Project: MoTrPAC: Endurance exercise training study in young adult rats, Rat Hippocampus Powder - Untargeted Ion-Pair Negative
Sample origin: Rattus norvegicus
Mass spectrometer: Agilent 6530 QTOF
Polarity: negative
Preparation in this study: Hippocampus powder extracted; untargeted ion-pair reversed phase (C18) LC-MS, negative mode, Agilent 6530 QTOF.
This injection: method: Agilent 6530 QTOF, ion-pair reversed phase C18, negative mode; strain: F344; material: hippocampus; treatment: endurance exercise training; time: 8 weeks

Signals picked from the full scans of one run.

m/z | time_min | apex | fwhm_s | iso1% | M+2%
718.418 | 15.72 | 1.0e3 | 20 | - | -
912.488 | 15.73 | 1.3e3 | 26 | - | -
923.528 | 15.73 | 1.2e3 | 20 | 89 | -
480.310 | 15.75 | 3.8e3 | 7 | 45 | -
597.352 | 15.75 | 1.2e3 | 13 | - | -
409.270 | 15.75 | 1.2e3 | 4 | - | -
947.523 | 15.75 | 1.1e3 | 23 | 83 | -
883.252 | 15.75 | 1.0e3 | 6 | - | -
914.503 | 15.75 | 1.0e3 | 30 | 82 | -
565.288 | 15.75 | 9.8e2 | 7 | - | -
543.341 | 15.77 | 4.2e3 | 8 | 56 | -
540.365 | 15.77 | 2.6e3 | 9 | - | -
805.439 | 15.77 | 1.7e3 | 8 | 80 | -
627.434 | 15.77 | 1.4e3 | 6 | 48 | -
790.584 | 15.77 | 1.3e3 | 20 | - | -
667.358 | 15.77 | 1.2e3 | 8 | - | -
974.386 | 15.77 | 1.0e3 | 5 | - | -
886.574 | 15.77 | 9.8e2 | 22 | - | -
952.403 | 15.78 | 2.3e3 | 7 | 60 | 39
316.921 | 15.78 | 2.1e3 | 22 | - | -
798.274 | 15.78 | 1.1e3 | 7 | - | -
1124.207 | 15.78 | 9.9e2 | 15 | - | -
389.308 | 15.80 | 4.4e3 | 4 | - | -
486.876 | 15.80 | 3.2e3 | 20 | - | -
840.285 | 15.80 | 2.9e3 | 8 | - | -
755.308 | 15.80 | 2.5e3 | 7 | 41 | -
415.307 | 15.80 | 2.4e3 | 5 | - | -
464.313 | 15.82 | 2.9e3 | 7 | - | -
584.379 | 15.82 | 1.0e3 | 4 | - | -
549.293 | 15.82 | 9.9e2 | 4 | - | -
596.356 | 15.83 | 2.9e3 | 9 | 36 | 28
465.319 | 15.83 | 1.6e3 | 8 | - | -
525.296 | 15.83 | 1.5e3 | 7 | - | -
541.366 | 15.83 | 9.9e2 | 9 | - | -
580.363 | 15.85 | 1.8e3 | 11 | - | -
566.381 | 15.85 | 1.5e3 | 12 | 59 | -
569.357 | 15.87 | 3.4e3 | 11 | 36 | -
329.249 | 15.87 | 1.9e3 | 8 | - | -
611.371 | 15.87 | 1.9e3 | 9 | 43 | -
610.374 | 15.87 | 1.9e3 | 11 | - | -
898.506 | 15.87 | 1.4e3 | 29 | - | -
877.498 | 15.87 | 1.2e3 | 6 | 82 | -
1032.367 | 15.88 | 2.3e3 | 7 | 49 | -
715.416 | 15.90 | 2.6e3 | 11 | - | -
231.944 | 15.90 | 1.7e3 | 17 | - | -
712.439 | 15.90 | 1.5e3 | 11 | - | -
902.532 | 15.91 | 1.1e3 | 13 | - | -
904.554 | 15.91 | 1.0e3 | 17 | - | -
552.351 | 15.93 | 3.0e3 | 7 | - | -
574.332 | 15.93 | 2.1e3 | 9 | - | -
744.289 | 15.93 | 1.3e3 | 10 | - | -
990.175 | 15.95 | 3.7e3 | 7 | 34 | -
905.199 | 15.95 | 3.3e3 | 7 | 43 | -
1075.152 | 15.95 | 3.1e3 | 6 | 31 | -
1160.131 | 15.95 | 3.0e3 | 7 | 33 | -
562.356 | 15.95 | 2.4e3 | 9 | 36 | -
701.398 | 15.95 | 1.7e3 | 9 | - | -
647.292 | 15.95 | 1.6e3 | 5 | - | -
644.317 | 15.95 | 1.3e3 | 10 | - | -
716.422 | 15.95 | 1.3e3 | 6 | 47 | 56
543.307 | 15.95 | 1.1e3 | 6 | - | -
829.267 | 15.95 | 1.0e3 | 8 | - | -
562.313 | 15.96 | 4.3e3 | 6 | 36 | -
961.620 | 15.96 | 1.0e3 | 5 | - | -
896.488 | 15.96 | 1.0e3 | 14 | 73 | -
1088.650 | 16.00 | 2.3e3 | 5 | 48 | -
752.332 | 16.00 | 2.1e3 | 10 | 41 | -
749.358 | 16.00 | 2.0e3 | 10 | - | -
746.388 | 16.00 | 1.3e3 | 8 | - | -
1173.626 | 16.00 | 1.2e3 | 7 | - | -
834.529 | 16.00 | 1.1e3 | 11 | - | -
1193.694 | 16.01 | 4.0e3 | 7 | 80 | 28
508.340 | 16.01 | 1.7e3 | 9 | - | -
283.265 | 16.01 | 1.5e3 | 12 | - | -
1051.515 | 16.01 | 1.4e3 | 11 | 60 | -
922.289 | 16.01 | 1.2e3 | 6 | - | -
746.382 | 16.01 | 1.1e3 | 13 | - | -
390.002 | 16.01 | 1.1e3 | 9 | - | -
305.249 | 16.03 | 2.0e3 | 6 | - | -
945.578 | 16.03 | 1.3e3 | 7 | - | -
948.556 | 16.03 | 1.2e3 | 6 | - | -
949.535 | 16.03 | 1.1e3 | 58 | - | -
504.217 | 16.05 | 3.0e3 | 8 | 31 | -
618.434 | 16.05 | 2.9e3 | 5 | 36 | -
860.600 | 16.05 | 2.8e3 | 6 | 53 | -
501.242 | 16.05 | 2.6e3 | 9 | 39 | -
863.576 | 16.05 | 2.6e3 | 6 | 57 | -
437.145 | 16.05 | 2.5e3 | 5 | - | -
506.326 | 16.05 | 1.7e3 | 8 | - | -
811.677 | 16.05 | 1.6e3 | 5 | 64 | -
837.311 | 16.05 | 1.6e3 | 9 | 36 | -
583.467 | 16.05 | 1.6e3 | 5 | - | -
923.866 | 16.05 | 1.3e3 | 7 | - | -
750.362 | 16.05 | 1.1e3 | 9 | - | -
592.170 | 16.05 | 1.0e3 | 5 | - | -
507.191 | 16.06 | 1.9e3 | 8 | 32 | -
589.195 | 16.06 | 1.6e3 | 7 | - | -
510.165 | 16.06 | 1.4e3 | 6 | - | -
425.188 | 16.08 | 3.0e3 | 9 | 27 | -
866.300 | 16.08 | 1.7e3 | 8 | - | -
781.325 | 16.10 | 1.4e3 | 7 | - | -
583.246 | 16.10 | 1.1e3 | 8 | - | -
924.870 | 16.10 | 1.1e3 | 7 | - | -
496.311 | 16.10 | 1.1e3 | 18 | - | -
696.348 | 16.11 | 1.7e3 | 11 | 30 | -
1121.228 | 16.11 | 1.0e3 | 11 | - | -
608.393 | 16.13 | 3.5e3 | 9 | 32 | -
528.474 | 16.13 | 1.2e3 | 8 | - | -
897.494 | 16.13 | 1.1e3 | 15 | - | -
908.534 | 16.13 | 1.0e3 | 34 | - | -
580.116 | 16.13 | 1.0e3 | 23 | - | -
865.588 | 16.13 | 1.0e3 | 23 | - | -
538.492 | 16.15 | 2.1e3 | 6 | - | -
644.447 | 16.15 | 1.0e3 | 8 | - | -
611.544 | 16.16 | 1.8e3 | 8 | 59 | -
498.245 | 16.16 | 1.2e3 | 6 | - | -
641.472 | 16.16 | 1.2e3 | 7 | - | -
451.205 | 16.18 | 3.4e3 | 8 | - | -
416.243 | 16.18 | 3.4e3 | 6 | - | -
537.489 | 16.18 | 3.3e3 | 7 | - | -
635.502 | 16.18 | 3.0e3 | 6 | 50 | -
667.491 | 16.18 | 2.8e3 | 5 | 69 | -
530.233 | 16.18 | 2.5e3 | 9 | 40 | -
533.206 | 16.18 | 2.0e3 | 9 | - | -
463.161 | 16.18 | 1.8e3 | 7 | - | -
931.528 | 16.18 | 1.5e3 | 37 | 64 | -
949.878 | 16.18 | 1.1e3 | 11 | 73 | -
670.464 | 16.20 | 2.8e3 | 6 | 37 | -
612.236 | 16.20 | 1.1e3 | 9 | - | -
413.268 | 16.21 | 2.2e3 | 8 | - | -
527.258 | 16.21 | 1.8e3 | 8 | - | -
1039.233 | 16.21 | 1.2e3 | 23 | - | -
1173.951 | 16.21 | 1.0e3 | 22 | - | -
1082.721 | 16.23 | 1.1e3 | 29 | - | -
554.301 | 16.25 | 1.1e3 | 9 | - | -
974.180 | 16.26 | 3.0e3 | 6 | 28 | -
559.956 | 16.26 | 9.9e2 | 50 | - | -
634.271 | 16.28 | 3.8e3 | 8 | 42 | -
719.248 | 16.28 | 3.7e3 | 9 | 42 | -
889.202 | 16.28 | 2.7e3 | 7 | 40 | -
804.225 | 16.28 | 2.7e3 | 8 | 48 | -
1144.134 | 16.28 | 2.4e3 | 6 | 35 | -
546.318 | 16.28 | 1.7e3 | 10 | 39 | -
1059.159 | 16.30 | 1.9e3 | 7 | 39 | -
435.289 | 16.30 | 1.9e3 | 9 | - | -
418.299 | 16.30 | 1.2e3 | 5 | - | -
492.319 | 16.35 | 1.7e3 | 13 | - | -
933.540 | 16.35 | 1.3e3 | 20 | 68 | -
490.334 | 16.36 | 1.3e3 | 9 | - | -
929.112 | 16.36 | 1.2e3 | 44 | - | -
1151.911 | 16.36 | 1.1e3 | 7 | - | -
1124.209 | 16.38 | 1.1e3 | 32 | - | -
1060.005 | 16.38 | 1.1e3 | 8 | 78 | -
1049.012 | 16.40 | 1.6e3 | 7 | 100 | -
889.522 | 16.40 | 1.6e3 | 12 | 42 | -
569.359 | 16.40 | 1.5e3 | 13 | - | -
736.056 | 16.41 | 1.0e3 | 51 | - | -
882.515 | 16.41 | 9.9e2 | 52 | - | -
401.899 | 16.43 | 2.8e3 | 81 | - | -
866.590 | 16.43 | 1.2e3 | 16 | - | -
495.140 | 16.43 | 1.1e3 | 34 | - | -
467.286 | 16.45 | 2.2e3 | 6 | 34 | -
443.248 | 16.45 | 1.6e3 | 9 | - | -
506.245 | 16.45 | 1.4e3 | 8 | - | -
826.490 | 16.45 | 1.3e3 | 28 | - | -
913.579 | 16.45 | 1.2e3 | 7 | - | -
870.561 | 16.45 | 1.1e3 | 12 | - | -
854.518 | 16.45 | 1.0e3 | 28 | - | -
861.509 | 16.48 | 1.9e3 | 7 | 57 | -
1038.019 | 16.51 | 2.5e3 | 28 | - | -
1094.015 | 16.51 | 1.8e3 | 9 | 100 | -
269.250 | 16.51 | 1.5e3 | 6 | - | -
1115.500 | 16.53 | 3.5e3 | 9 | 108 | -
1083.024 | 16.56 | 3.6e3 | 9 | 117 | -
1157.990 | 16.56 | 2.1e3 | 9 | 95 | -
494.331 | 16.56 | 1.4e3 | 7 | - | -
651.078 | 16.56 | 1.1e3 | 41 | - | -
748.485 | 16.58 | 1.7e3 | 11 | - | -
459.327 | 16.58 | 1.2e3 | 9 | - | -
527.310 | 16.58 | 1.1e3 | 8 | - | -
1077.143 | 16.58 | 9.9e2 | 24 | - | -
951.556 | 16.58 | 9.9e2 | 23 | - | -
1003.997 | 16.60 | 1.1e3 | 25 | - | -
915.526 | 16.61 | 1.0e3 | 37 | - | -
836.515 | 16.63 | 1.2e3 | 9 | - | -
572.314 | 16.63 | 1.2e3 | 12 | - | -
850.532 | 16.66 | 1.4e3 | 15 | - | -
846.538 | 16.66 | 1.1e3 | 11 | - | -
907.539 | 16.68 | 2.6e3 | 22 | 44 | -
835.520 | 16.68 | 1.6e3 | 14 | - | -
934.523 | 16.68 | 1.3e3 | 40 | - | -
847.577 | 16.68 | 1.1e3 | 16 | - | -
491.326 | 16.68 | 1.0e3 | 20 | - | -
1048.518 | 16.68 | 1.0e3 | 23 | - | -
566.101 | 16.68 | 9.8e2 | 45 | - | -
736.522 | 16.70 | 1.3e3 | 17 | - | -
545.283 | 16.70 | 1.1e3 | 12 | - | -
130.945 | 16.70 | 9.8e2 | 17 | - | -
762.583 | 16.71 | 1.8e3 | 14 | - | -
991.519 | 16.71 | 1.3e3 | 17 | - | -
417.323 | 16.73 | 2.5e3 | 8 | - | -
908.540 | 16.73 | 1.5e3 | 9 | - | -
992.522 | 16.73 | 1.4e3 | 12 | 43 | -
1076.497 | 16.73 | 1.3e3 | 32 | 68 | -
820.598 | 16.73 | 1.3e3 | 14 | - | -
544.281 | 16.75 | 2.9e3 | 13 | - | -
889.514 | 16.75 | 1.6e3 | 6 | 47 | -
904.558 | 16.75 | 1.3e3 | 21 | - | -
889.559 | 16.75 | 1.2e3 | 15 | - | -
494.330 | 16.75 | 1.2e3 | 17 | - | -
1132.492 | 16.75 | 1.1e3 | 40 | - | -
906.545 | 16.76 | 1.9e3 | 31 | - | -
891.535 | 16.76 | 1.5e3 | 38 | 55 | -
888.566 | 16.76 | 1.4e3 | 18 | - | -
852.504 | 16.76 | 1.3e3 | 36 | 54 | -
1062.020 | 16.78 | 4.0e3 | 7 | - | -
878.558 | 16.78 | 1.6e3 | 26 | - | -
458.331 | 16.80 | 1.4e3 | 8 | 49 | -
844.591 | 16.80 | 1.2e3 | 9 | - | -
794.542 | 16.81 | 4.2e3 | 40 | - | -
963.490 | 16.81 | 1.5e3 | 19 | - | -
776.583 | 16.81 | 1.0e3 | 22 | - | -
729.594 | 16.83 | 1.7e3 | 20 | - | -
900.593 | 16.85 | 1.6e3 | 12 | - | -
820.572 | 16.85 | 1.4e3 | 7 | - | -
820.633 | 16.85 | 1.3e3 | 7 | - | -
758.577 | 16.85 | 1.2e3 | 8 | - | -
904.542 | 16.85 | 1.0e3 | 10 | - | -
760.580 | 16.85 | 9.9e2 | 23 | - | -
762.572 | 16.86 | 2.2e3 | 12 | - | -
879.520 | 16.86 | 1.4e3 | 28 | - | -
1083.025 | 16.88 | 2.0e3 | 10 | 113 | -
824.598 | 16.88 | 1.9e3 | 14 | - | -
846.549 | 16.88 | 1.4e3 | 11 | - | -
933.546 | 16.88 | 1.4e3 | 34 | - | -
963.540 | 16.88 | 1.3e3 | 28 | - | -
805.568 | 16.90 | 1.4e3 | 13 | - | -
1094.014 | 16.90 | 1.1e3 | 8 | 80 | -
836.622 | 16.90 | 1.1e3 | 12 | - | -
880.520 | 16.91 | 1.9e3 | 41 | 50 | -
850.538 | 16.91 | 1.2e3 | 13 | - | -
1060.499 | 16.91 | 1.1e3 | 8 | 76 | -
915.534 | 16.91 | 1.1e3 | 11 | - | -
955.972 | 16.91 | 1.0e3 | 6 | - | -
768.523 | 16.93 | 2.1e3 | 27 | - | -
484.277 | 16.93 | 1.3e3 | 15 | - | -
930.549 | 16.93 | 1.2e3 | 9 | - | -
812.510 | 16.93 | 1.1e3 | 33 | - | -
1018.012 | 16.95 | 3.1e3 | 10 | 131 | -
820.615 | 16.95 | 1.5e3 | 7 | - | -
736.523 | 16.95 | 1.3e3 | 8 | - | -
834.499 | 16.95 | 9.8e2 | 5 | - | -
1019.513 | 16.96 | 2.2e3 | 7 | - | -
903.465 | 16.96 | 1.8e3 | 9 | 90 | -
886.573 | 16.96 | 1.6e3 | 47 | - | -
1039.020 | 16.96 | 1.2e3 | 8 | 91 | -
617.227 | 17.00 | 2.4e3 | 6 | - | -
931.532 | 17.00 | 1.5e3 | 15 | - | -
830.519 | 17.00 | 1.2e3 | 16 | - | -
639.398 | 17.00 | 1.2e3 | 9 | - | -
932.523 | 17.00 | 1.1e3 | 16 | - | -
535.223 | 17.01 | 3.7e3 | 11 | 23 | -
613.560 | 17.01 | 3.4e3 | 10 | 35 | -
895.771 | 17.01 | 3.3e3 | 6 | 67 | 19
756.499 | 17.01 | 3.2e3 | 8 | 37 | -
255.233 | 17.01 | 2.1e3 | 6 | - | -
359.296 | 17.01 | 2.0e3 | 6 | - | -
538.198 | 17.01 | 1.7e3 | 7 | - | -
873.774 | 17.01 | 1.5e3 | 6 | 66 | -
568.315 | 17.01 | 1.3e3 | 8 | - | -
467.172 | 17.01 | 1.1e3 | 8 | - | -
513.229 | 17.01 | 1.1e3 | 14 | - | -
838.509 | 17.01 | 1.0e3 | 4 | - | -
529.274 | 17.03 | 3.9e3 | 11 | 36 | -
649.526 | 17.03 | 3.8e3 | 8 | 57 | 40
428.252 | 17.03 | 3.1e3 | 9 | - | -
425.276 | 17.03 | 3.0e3 | 11 | - | -
734.507 | 17.03 | 2.1e3 | 9 | 57 | -
614.252 | 17.03 | 2.0e3 | 14 | 49 | -
507.280 | 17.03 | 1.8e3 | 10 | - | -
753.523 | 17.03 | 1.8e3 | 8 | - | -
614.561 | 17.03 | 1.7e3 | 12 | - | -
754.523 | 17.03 | 1.4e3 | 4 | - | -
1029.874 | 17.05 | 3.5e3 | 15 | 82 | -
652.502 | 17.05 | 2.4e3 | 9 | 61 | 49
510.254 | 17.05 | 2.4e3 | 12 | - | -
465.176 | 17.05 | 2.3e3 | 9 | - | -
731.539 | 17.05 | 1.6e3 | 5 | 64 | -
611.277 | 17.05 | 1.6e3 | 9 | - | -
977.776 | 17.05 | 1.4e3 | 6 | - | -
623.574 | 17.05 | 1.3e3 | 7 | - | -
859.537 | 17.05 | 1.3e3 | 11 | - | -
870.573 | 17.06 | 2.4e3 | 28 | - | -
620.202 | 17.06 | 1.5e3 | 10 | - | -
947.969 | 17.08 | 3.1e3 | 8 | 87 | -
431.226 | 17.08 | 2.0e3 | 14 | - | -
918.479 | 17.08 | 1.8e3 | 9 | - | -
957.472 | 17.08 | 1.5e3 | 10 | 114 | -
835.531 | 17.08 | 1.5e3 | 10 | - | -
426.279 | 17.08 | 1.4e3 | 8 | - | -
370.249 | 17.08 | 1.3e3 | 11 | - | -
957.549 | 17.08 | 1.1e3 | 15 | - | -
835.593 | 17.08 | 9.9e2 | 10 | - | -
937.478 | 17.10 | 2.0e3 | 11 | 75 | -
1031.877 | 17.10 | 1.7e3 | 15 | - | -
820.543 | 17.10 | 1.0e3 | 12 | - | -
955.900 | 17.10 | 9.8e2 | 14 | - | -
958.963 | 17.11 | 2.5e3 | 10 | 96 | -
820.608 | 17.11 | 1.7e3 | 10 | - | -
615.536 | 17.11 | 1.5e3 | 7 | - | -
394.258 | 17.11 | 1.3e3 | 6 | - | -
430.251 | 17.11 | 1.2e3 | 10 | - | -
545.282 | 17.11 | 1.1e3 | 14 | - | -
1158.998 | 17.13 | 3.8e3 | 13 | - | -
819.588 | 17.13 | 3.1e3 | 36 | - | -
564.345 | 17.13 | 2.4e3 | 8 | - | -
572.314 | 17.13 | 1.7e3 | 9 | 37 | -
626.548 | 17.13 | 1.3e3 | 26 | - | -
977.909 | 17.13 | 1.2e3 | 9 | 88 | -
836.525 | 17.13 | 1.2e3 | 12 | - | -
775.590 | 17.13 | 1.0e3 | 35 | - | -
957.635 | 17.15 | 2.1e3 | 14 | - | -
1138.013 | 17.16 | 3.2e3 | 9 | 35 | -
1105.037 | 17.16 | 2.8e3 | 9 | 104 | -
391.284 | 17.16 | 1.7e3 | 7 | - | -
896.627 | 17.16 | 1.7e3 | 25 | - | -
1180.002 | 17.16 | 1.5e3 | 12 | - | -
491.322 | 17.16 | 1.1e3 | 23 | - | -
446.332 | 17.18 | 3.7e3 | 7 | - | -
1118.509 | 17.18 | 2.0e3 | 8 | - | -
1115.015 | 17.18 | 1.2e3 | 9 | 100 | -
810.498 | 17.18 | 1.1e3 | 13 | - | -
815.525 | 17.18 | 1.0e3 | 9 | - | -
826.497 | 17.18 | 1.0e3 | 11 | - | -
1159.999 | 17.20 | 3.1e3 | 11 | 33 | -
957.622 | 17.20 | 1.7e3 | 5 | - | -
1097.032 | 17.20 | 1.1e3 | 21 | - | -
1137.511 | 17.21 | 2.7e3 | 11 | 74 | -
1180.502 | 17.21 | 1.6e3 | 9 | 78 | -
857.548 | 17.21 | 1.3e3 | 13 | - | -
402.297 | 17.21 | 1.3e3 | 20 | - | -
882.519 | 17.21 | 1.0e3 | 10 | - | -
409.311 | 17.23 | 3.1e3 | 9 | 42 | -
861.565 | 17.23 | 1.3e3 | 13 | 79 | -
838.547 | 17.23 | 1.1e3 | 7 | - | -
863.582 | 17.25 | 1.3e3 | 10 | - | -
834.586 | 17.26 | 1.8e3 | 22 | - | -
878.557 | 17.26 | 1.5e3 | 10 | - | -
778.583 | 17.26 | 1.1e3 | 22 | - | -
472.347 | 17.28 | 2.8e3 | 8 | 48 | -
705.578 | 17.28 | 2.5e3 | 23 | - | -
878.651 | 17.28 | 1.2e3 | 23 | - | -
738.505 | 17.28 | 1.0e3 | 18 | - | -
847.560 | 17.30 | 1.4e3 | 9 | 67 | -
1087.527 | 17.30 | 1.4e3 | 10 | - | -
961.599 | 17.30 | 9.9e2 | 29 | - | -
1076.532 | 17.31 | 2.6e3 | 19 | 37 | -
838.564 | 17.31 | 1.5e3 | 9 | - | -
878.662 | 17.31 | 1.1e3 | 9 | - | -
864.499 | 17.33 | 1.7e3 | 7 | 57 | -
725.624 | 17.33 | 1.7e3 | 25 | - | -
781.522 | 17.33 | 1.3e3 | 6 | - | -
834.652 | 17.33 | 1.2e3 | 7 | - | -
763.541 | 17.35 | 1.5e3 | 19 | - | -
913.520 | 17.35 | 1.2e3 | 7 | - | -
1019.488 | 17.35 | 1.1e3 | 8 | - | -
928.535 | 17.36 | 1.6e3 | 42 | - | -
858.549 | 17.36 | 1.2e3 | 8 | - | -
427.322 | 17.38 | 3.0e3 | 9 | 29 | -
474.979 | 17.38 | 1.4e3 | 26 | - | -
874.581 | 17.40 | 1.5e3 | 30 | - | -
749.616 | 17.40 | 1.4e3 | 21 | - | -
839.491 | 17.41 | 3.4e3 | 9 | 67 | -
837.562 | 17.43 | 2.4e3 | 21 | - | -
820.607 | 17.44 | 2.3e3 | 15 | - | -
860.565 | 17.44 | 1.5e3 | 23 | - | -
906.547 | 17.46 | 1.8e3 | 17 | - | -
